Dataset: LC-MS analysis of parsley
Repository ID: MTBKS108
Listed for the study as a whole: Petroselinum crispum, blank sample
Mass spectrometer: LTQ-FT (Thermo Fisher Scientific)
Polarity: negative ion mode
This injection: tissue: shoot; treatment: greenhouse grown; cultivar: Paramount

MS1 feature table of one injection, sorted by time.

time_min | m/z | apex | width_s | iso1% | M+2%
101.77 | 315.2544 | 7.6e3 | 164 | - | -
101.77 | 694.9578 | 6.9e3 | 330 | - | -
101.77 | 549.5245 | 6.9e3 | 312 | - | -
101.77 | 315.1459 | 6.8e3 | 312 | - | -
101.77 | 509.3905 | 5.4e3 | 202 | - | -
101.77 | 355.2861 | 5.3e3 | 165 | - | -
102.07 | 453.2710 | 4.1e4 | 256 | 35 | 15
102.07 | 573.3259 | 1.3e4 | 220 | - | -
102.07 | 483.3673 | 8.0e3 | 219 | - | -
102.07 | 597.3112 | 7.0e3 | 256 | - | -
102.37 | 467.3727 | 2.4e4 | 91 | - | -
102.37 | 742.5060 | 2.3e4 | 219 | 68 | 34
102.37 | 994.9385 | 2.3e4 | 293 | 25 | -
102.37 | 443.2435 | 1.8e4 | 219 | 25 | -
102.68 | 850.5046 | 1.4e4 | 73 | - | -
102.68 | 894.9432 | 1.2e4 | 312 | - | -
102.68 | 753.5630 | 9.2e3 | 164 | - | -
102.68 | 680.5497 | 8.9e3 | 201 | - | -
102.68 | 567.4261 | 5.8e3 | 146 | - | -
102.68 | 551.4404 | 5.3e3 | 201 | - | -
102.98 | 751.5663 | 1.4e4 | 256 | - | -
102.98 | 930.9431 | 7.0e3 | 237 | - | -
103.29 | 999.8619 | 1.2e5 | 219 | 75 | -
103.29 | 687.5785 | 1.0e5 | 274 | 55 | -
103.29 | 411.3488 | 2.3e4 | 73 | - | -
103.29 | 991.8340 | 1.8e4 | 183 | - | -
103.29 | 430.2159 | 9.5e3 | 257 | - | -
103.29 | 505.3749 | 8.6e3 | 237 | - | -
103.29 | 565.3411 | 6.9e3 | 237 | - | -
103.29 | 765.5500 | 5.8e3 | 164 | 69 | -
103.29 | 581.5199 | 5.5e3 | 146 | - | -
103.59 | 953.8582 | 4.1e4 | 219 | 74 | -
103.59 | 761.5953 | 2.1e4 | 237 | 55 | 25
103.59 | 455.3734 | 1.5e4 | 91 | - | -
103.59 | 469.3864 | 7.8e3 | 146 | - | -
103.59 | 717.5943 | 7.3e3 | 183 | - | -
103.59 | 437.3643 | 7.0e3 | 128 | - | -
103.59 | 480.9712 | 6.8e3 | 330 | - | -
103.59 | 1018.8592 | 6.2e3 | 91 | - | -
103.59 | 956.8597 | 6.0e3 | 183 | - | -
103.59 | 600.3430 | 5.5e3 | 146 | - | -
103.90 | 430.9738 | 3.8e4 | 110 | - | -
103.90 | 661.4109 | 3.8e4 | 73 | - | -
103.90 | 680.9578 | 2.6e4 | 165 | - | -
103.90 | 744.9544 | 1.9e4 | 183 | - | -
103.90 | 1002.8652 | 1.8e4 | 201 | - | -
103.90 | 944.9413 | 9.2e3 | 348 | - | -
103.90 | 530.9668 | 6.7e3 | 312 | - | -
104.20 | 1044.9329 | 1.6e4 | 293 | - | -
104.20 | 439.3801 | 1.1e4 | 110 | - | -
104.20 | 830.9517 | 6.3e3 | 219 | - | -
104.51 | 716.5938 | 1.5e4 | 219 | - | -
104.51 | 381.3371 | 1.5e4 | 55 | - | -
104.51 | 425.3645 | 1.2e4 | 73 | - | -
104.51 | 641.5721 | 7.6e3 | 146 | - | -
104.51 | 313.2377 | 6.9e3 | 146 | - | -
